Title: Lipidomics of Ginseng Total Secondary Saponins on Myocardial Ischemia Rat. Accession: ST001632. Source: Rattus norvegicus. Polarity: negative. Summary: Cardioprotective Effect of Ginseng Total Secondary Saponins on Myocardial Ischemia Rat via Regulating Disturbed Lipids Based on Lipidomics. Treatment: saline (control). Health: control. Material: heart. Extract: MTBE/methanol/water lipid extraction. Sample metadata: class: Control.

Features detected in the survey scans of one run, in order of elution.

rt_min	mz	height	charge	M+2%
11.12	713.436	1.4e3	-	-
11.12	836.566	1.3e3	-	-
11.14	951.439	1.8e3	-	-
11.15	477.325	5.7e3	-	-
11.19	673.395	1.3e4	-	-
11.19	811.453	1.0e4	1	-
11.19	961.461	9.3e3	-	-
11.19	762.513	8.8e3	-	-
11.19	474.362	7.8e3	-	-
11.19	948.508	6.2e3	-	-
11.19	413.279	4.8e3	-	-
11.19	973.523	3.9e3	1	-
11.19	472.743	3.7e3	-	-
11.19	924.093	2.4e3	3	-
11.21	461.759	1.4e4	2	-
11.21	895.470	7.3e3	-	-
11.21	989.672	6.7e3	-	-
11.21	426.787	6.5e3	2	-
11.21	951.537	5.5e3	-	-
11.21	904.572	5.1e3	1	-
11.21	859.450	5.0e3	-	-
11.21	923.797	3.7e3	-	-
11.21	736.479	3.6e3	-	-
11.21	923.715	3.5e3	-	-
11.21	923.736	3.2e3	-	-
11.21	713.441	2.8e3	-	-
11.21	923.202	2.4e3	2	-
11.21	924.648	2.2e3	-	-
11.21	923.170	1.8e3	-	-
11.21	923.838	1.8e3	3	-
11.22	949.500	7.6e3	-	-
11.22	918.493	4.9e3	1	-
11.22	1017.705	4.2e3	-	-
11.22	717.477	3.8e3	-	-
11.22	868.451	3.3e3	-	-
11.22	923.190	3.1e3	2	-
11.22	923.222	3.0e3	2	-
11.22	923.044	2.0e3	-	-
11.22	924.679	1.3e3	-	-
11.24	627.408	9.8e3	-	-
11.24	740.457	6.5e3	-	-
11.24	602.386	2.1e3	-	-
11.24	461.740	1.6e3	-	-
11.26	852.457	7.2e3	1	-
11.26	863.200	6.6e3	2	-
11.26	863.899	5.3e3	1	-
11.26	864.007	4.8e3	3	-
11.26	864.760	3.8e3	2	-
11.26	862.754	3.2e3	-	-
11.26	862.780	2.9e3	-	-
11.26	862.738	2.8e3	-	-
11.26	865.005	2.4e3	-	-
11.26	862.628	2.1e3	3	-
11.26	865.203	1.7e3	2	-
11.26	715.448	1.7e3	-	-
11.27	831.458	9.7e3	-	-
11.27	864.597	8.3e3	-	-
11.27	863.718	7.5e3	2	-
11.27	863.765	7.3e3	2	-
11.27	863.153	6.7e3	2	-
11.27	863.855	6.1e3	2	-
11.27	864.706	5.5e3	-	-
11.27	864.670	5.2e3	-	-
11.27	863.880	4.9e3	3	-
11.27	864.034	4.6e3	3	-
11.27	864.250	4.4e3	3	-
11.27	864.061	4.2e3	3	-
11.27	864.789	4.0e3	3	-
11.27	864.133	3.8e3	2	-
11.27	862.876	2.6e3	3	-
11.27	862.546	2.2e3	3	-
11.29	864.525	1.5e4	-	-
11.29	862.488	6.4e3	2	-
11.29	863.781	6.4e3	2	-
11.29	863.846	5.9e3	3	-
11.29	863.818	5.5e3	3	-
11.29	863.146	5.5e3	1	46
11.29	863.944	4.4e3	3	-
11.29	864.841	3.9e3	-	-
11.29	862.508	3.5e3	3	-
11.29	864.933	3.2e3	-	-
11.29	862.839	3.0e3	3	-
11.29	865.103	2.6e3	-	-
11.29	865.188	2.3e3	2	-
11.29	862.573	1.9e3	3	-
11.31	863.692	8.9e3	1	26
11.31	863.233	6.8e3	2	-
11.31	863.872	6.4e3	2	-
11.31	863.754	6.4e3	2	-
11.31	863.773	5.9e3	2	-
11.31	863.827	5.9e3	3	-
11.31	863.799	5.6e3	3	-
11.31	955.460	5.5e3	-	-
11.31	442.733	5.1e3	-	-
11.31	864.797	4.0e3	-	-
11.31	864.778	4.0e3	-	-
11.31	864.823	3.9e3	2	-
11.31	864.878	3.9e3	2	-
11.31	961.449	3.4e3	-	-
11.31	949.466	2.7e3	-	-
11.31	862.293	2.6e3	2	-
11.31	862.560	2.5e3	2	-
11.31	862.397	2.0e3	3	-
11.31	861.720	2.0e3	-	-
11.31	862.310	2.0e3	3	-
11.31	862.324	1.8e3	3	-
11.31	862.431	1.7e3	3	-
11.32	901.440	1.4e4	-	-
11.32	913.500	1.1e4	1	-
11.32	864.588	8.7e3	1	-
11.32	863.701	7.9e3	2	-
11.32	863.727	7.7e3	2	-
11.32	863.746	6.9e3	2	-
11.32	863.809	6.8e3	2	-
11.32	863.791	6.2e3	2	-
11.32	695.466	6.1e3	-	-
11.32	863.890	5.4e3	3	-
11.32	863.836	5.3e3	3	-
11.32	863.908	5.1e3	3	-
11.32	864.688	4.9e3	-	-
11.32	863.926	4.5e3	3	-
11.32	863.091	4.5e3	-	-
11.32	863.935	4.4e3	3	-
11.32	864.072	4.3e3	3	-
11.32	864.043	4.3e3	3	-
11.32	863.029	4.2e3	-	-
11.32	864.097	4.2e3	1	-
11.32	864.025	4.1e3	1	-
11.32	864.115	4.1e3	1	-
11.32	862.975	4.0e3	3	-
11.32	864.052	4.0e3	-	-
11.32	864.163	4.0e3	2	-
11.32	864.742	3.9e3	2	-
11.32	864.814	3.8e3	2	-
11.32	928.540	3.1e3	-	-
11.32	864.896	3.0e3	3	-
11.32	862.586	2.7e3	3	-
11.32	862.369	2.4e3	3	-
11.32	862.823	2.4e3	-	-
11.32	862.456	1.9e3	3	-
11.32	862.277	1.8e3	3	-
11.32	861.500	1.8e3	-	-
11.34	949.522	7.1e3	1	-
11.34	863.179	5.5e3	1	47
11.34	863.863	5.5e3	3	-
11.34	864.106	4.3e3	1	-
11.34	863.100	4.1e3	-	-
11.34	862.601	2.1e3	3	-
11.36	961.502	6.5e3	-	-
11.36	863.052	3.5e3	-	-
11.36	862.653	2.3e3	3	-
11.36	862.895	2.2e3	-	-
11.36	862.207	1.4e3	-	-
11.36	862.173	1.3e3	-	-
11.37	948.462	4.3e3	-	-
11.37	864.832	3.4e3	2	-
11.37	862.965	3.3e3	-	-
11.37	923.477	2.6e3	-	-
11.37	865.599	2.0e3	-	-
11.37	862.588	1.8e3	3	-
11.37	862.137	1.8e3	-	-
11.37	865.796	1.5e3	-	-
11.39	969.429	6.1e3	-	-
11.39	800.486	5.6e3	-	-
11.39	863.082	3.7e3	-	-
11.39	491.341	3.5e3	-	-
11.39	864.967	2.6e3	-	-
11.39	696.470	2.5e3	-	-
11.39	865.153	2.4e3	-	-
11.39	865.324	2.4e3	2	-
11.39	865.636	1.6e3	-	-
11.41	954.457	1.5e4	-	-
11.41	902.443	6.6e3	-	-
11.41	943.426	3.4e3	-	-
11.41	862.859	3.2e3	-	-
11.41	865.410	2.8e3	-	-
11.41	862.153	2.0e3	-	-
11.41	862.425	1.9e3	-	-
11.41	866.626	1.5e3	-	-
11.41	860.561	1.4e3	-	-
11.43	862.504	1.8e3	-	-
11.43	462.254	1.7e3	-	-
11.44	805.409	5.4e3	1	-
11.44	865.022	2.8e3	-	-
11.44	885.430	1.6e3	-	-
11.44	862.121	1.6e3	-	-
11.44	885.359	1.2e3	-	-
11.46	786.508	1.1e4	1	-
11.46	1021.443	7.8e3	1	-
11.46	937.521	7.0e3	1	26
11.46	791.489	4.4e3	-	-
11.46	740.456	2.2e3	-	-
11.48	918.493	3.7e3	-	-
11.48	856.584	2.3e3	-	-
11.50	841.503	4.7e3	-	-
11.50	868.522	3.0e3	-	-
11.50	564.403	2.5e3	-	-
11.50	444.749	2.3e3	-	-
11.50	849.442	1.8e3	-	-
11.50	413.278	1.6e3	-	-
11.50	863.011	1.5e3	-	-
11.51	849.423	3.5e3	1	-
11.51	970.448	3.0e3	-	-
11.51	832.461	2.1e3	-	-
11.53	899.505	4.6e3	1	-
11.55	424.734	4.8e3	2	-
11.55	1089.431	2.9e3	-	-
11.55	885.493	2.4e3	-	-
11.55	875.463	1.5e3	-	-
11.55	923.431	1.4e3	-	-
11.55	864.259	1.3e3	-	-
11.55	885.551	1.2e3	-	-
11.55	865.121	7.1e2	-	-
11.57	845.505	6.7e3	1	-
11.57	939.437	4.5e3	-	-
11.57	896.543	3.0e3	-	-
11.57	899.530	2.6e3	-	-
11.57	866.554	1.5e3	-	-
11.57	889.450	1.3e3	-	-
11.59	593.406	1.4e4	1	-
11.59	947.504	8.2e3	1	-
11.59	828.517	7.3e3	1	-
11.59	854.497	5.3e3	1	-
11.59	707.399	4.9e3	-	-
11.59	905.518	4.0e3	-	-
11.59	864.426	2.2e3	-	-
11.59	887.422	1.6e3	-	-
11.59	923.545	1.1e3	-	-
11.61	814.501	1.5e4	1	-
11.61	767.487	6.3e3	-	-
11.61	875.484	4.9e3	-	-
11.61	873.471	1.3e3	-	-
11.61	849.497	9.7e2	-	-
11.62	872.544	1.2e4	1	-
11.62	867.521	7.5e3	1	-
11.62	861.467	3.6e3	-	-
11.64	951.536	4.8e3	-	-
11.66	831.488	4.1e3	-	-
11.66	904.573	3.5e3	-	-
11.66	875.597	1.9e3	-	-
11.68	600.389	7.1e3	-	-
11.68	413.278	6.7e3	-	-
11.68	627.409	6.6e3	-	-
11.68	804.472	5.9e3	1	-
11.68	426.788	4.9e3	-	-
11.68	861.503	2.7e3	-	-
11.70	915.706	1.5e4	-	-
11.70	574.451	1.0e4	-	-
11.70	618.477	4.6e3	-	-
11.70	744.424	1.7e3	-	-
11.71	796.513	1.5e4	-	-
11.71	529.371	1.5e4	1	-
11.71	913.726	9.5e3	-	-
11.71	597.437	9.2e3	-	-
11.71	479.357	6.8e3	-	-
11.71	1003.689	4.2e3	1	-
11.71	528.374	3.6e3	-	-
11.71	989.673	3.5e3	-	-
11.73	843.517	1.5e4	-	-
11.73	794.494	1.4e4	-	-
11.73	717.470	1.4e4	1	-
11.73	925.499	1.2e4	1	-
11.73	814.539	1.1e4	-	-
11.73	852.478	6.1e3	-	-
11.73	573.394	5.9e3	-	-
11.73	1023.457	5.7e3	-	-
11.73	863.389	3.6e3	-	-
11.73	856.509	2.7e3	-	-
11.73	865.272	2.4e3	3	-
11.73	827.516	2.1e3	-	-
11.73	764.546	1.5e3	-	-
11.75	1060.463	1.5e4	1	-
11.75	955.471	1.4e4	1	-
11.75	894.527	1.4e4	-	-
11.75	915.516	1.2e4	-	-
11.75	901.440	1.1e4	-	-
11.75	949.670	9.9e3	1	-
11.75	818.495	9.5e3	-	-
11.75	432.755	9.1e3	-	-
11.75	903.456	8.5e3	-	-
11.75	863.522	8.5e3	-	-
11.75	913.499	8.3e3	1	-
11.75	996.472	8.3e3	-	-
11.75	778.503	8.2e3	-	-
11.75	837.468	8.0e3	1	-
11.75	719.534	6.6e3	-	-
11.75	994.476	6.3e3	-	-
11.75	864.452	6.2e3	-	-
11.75	911.482	5.9e3	-	-
11.75	927.526	5.4e3	-	-
11.75	475.360	4.7e3	-	-
11.75	863.380	4.2e3	-	-
11.75	863.564	4.0e3	-	-
11.75	574.397	3.7e3	-	-
11.75	863.361	3.6e3	-	-
11.75	863.594	3.1e3	-	-
11.75	882.472	2.7e3	-	-
11.75	876.487	2.6e3	-	-
11.75	863.332	2.4e3	3	-
11.75	863.758	2.1e3	-	-
11.75	863.736	1.9e3	-	-
11.75	865.200	1.5e3	2	-
11.76	431.747	1.0e4	-	-
11.76	833.513	1.0e4	-	-
11.76	869.719	8.6e3	1	-
11.76	970.431	7.9e3	-	-
11.76	500.278	7.3e3	-	-
11.76	575.393	7.2e3	-	-
11.76	838.514	6.8e3	1	-
11.76	998.426	5.4e3	-	-
11.76	863.397	4.6e3	-	-
11.76	842.554	4.6e3	-	-
11.76	861.468	4.0e3	-	-
11.76	844.573	3.0e3	-	-
11.76	661.275	2.7e3	-	-
11.76	865.749	1.9e3	-	-
11.78	530.353	9.3e3	-	-
11.78	529.351	5.6e3	-	-
11.78	524.278	4.5e3	-	-
11.78	865.652	2.3e3	-	-
11.80	917.536	1.5e4	-	-
11.80	901.499	1.1e4	1	-
11.80	932.482	6.2e3	-	-
11.80	519.372	5.8e3	-	-
11.80	557.383	5.5e3	-	-
11.80	549.357	4.4e3	-	-
11.80	930.485	3.8e3	-	-
11.81	746.479	1.4e4	-	-
11.81	855.583	1.0e4	-	-
11.81	949.472	1.0e4	-	-
11.81	892.533	1.0e4	-	-
11.81	748.476	9.3e3	-	-
11.81	947.476	8.8e3	1	-
11.81	813.538	7.0e3	-	-
11.81	922.453	6.9e3	1	49
11.81	951.468	4.9e3	-	-
11.81	883.484	4.3e3	-	-
11.81	920.455	3.7e3	-	-
11.81	881.485	3.2e3	-	-
11.81	888.531	2.5e3	-	-
11.81	767.460	2.5e3	-	-
11.83	901.544	1.3e4	1	-
11.83	877.443	4.0e3	1	-
11.83	715.423	3.3e3	-	-
11.83	853.529	2.1e3	-	-
11.85	905.477	9.5e3	-	-
11.85	966.548	8.2e3	-	-
11.85	795.498	4.9e3	-	-
11.85	853.462	4.8e3	1	-
11.85	823.493	4.5e3	-	-
11.85	828.479	3.3e3	-	-
11.85	925.578	2.8e3	-	-
11.85	1013.477	2.5e3	-	-
11.85	770.525	2.2e3	-	-
11.85	865.452	1.9e3	-	-
11.88	907.534	1.3e4	1	-
11.88	874.500	2.7e3	-	-
11.88	874.909	1.2e3	-	-
11.90	891.549	7.6e3	-	-
11.90	815.541	3.6e3	-	-
11.90	932.518	3.1e3	-	-
11.90	874.888	1.7e3	-	-
11.90	874.853	1.3e3	-	-
11.90	874.776	1.2e3	-	-
11.92	1010.535	9.7e3	1	-
11.92	864.531	8.7e3	1	29
11.92	745.502	8.5e3	1	-
11.92	437.285	7.5e3	-	-
11.92	875.600	6.6e3	1	-
11.92	958.521	6.5e3	-	-
11.92	950.486	4.3e3	-	-
11.92	677.497	4.0e3	-	-
11.92	713.438	1.4e3	-	-
11.94	795.517	1.3e4	-	-
11.94	790.539	1.2e4	1	-
11.94	925.506	9.5e3	1	-
11.94	832.513	7.5e3	-	-
11.94	762.513	7.3e3	-	-
11.94	1018.470	6.9e3	-	-
11.94	791.489	6.8e3	-	-
11.94	600.389	6.5e3	-	-
11.94	822.519	6.3e3	-	-
11.94	1016.473	6.2e3	-	-
11.94	793.502	6.1e3	-	-
11.94	627.408	5.7e3	-	-
11.94	904.574	5.1e3	-	-
11.94	717.478	2.3e3	-	-
11.94	832.569	2.1e3	-	-
11.96	836.544	1.2e4	1	-
11.96	733.550	8.3e3	-	-
11.96	690.508	4.3e3	-	-
11.96	740.474	1.2e3	-	-
11.97	900.575	1.4e4	1	-
11.97	841.499	1.0e4	1	-
11.97	412.272	9.4e3	-	-
11.97	922.482	9.1e3	-	-
11.97	951.521	6.9e3	1	-
11.97	927.536	5.6e3	1	-
11.97	901.505	4.4e3	-	-
11.97	875.380	1.2e3	-	-
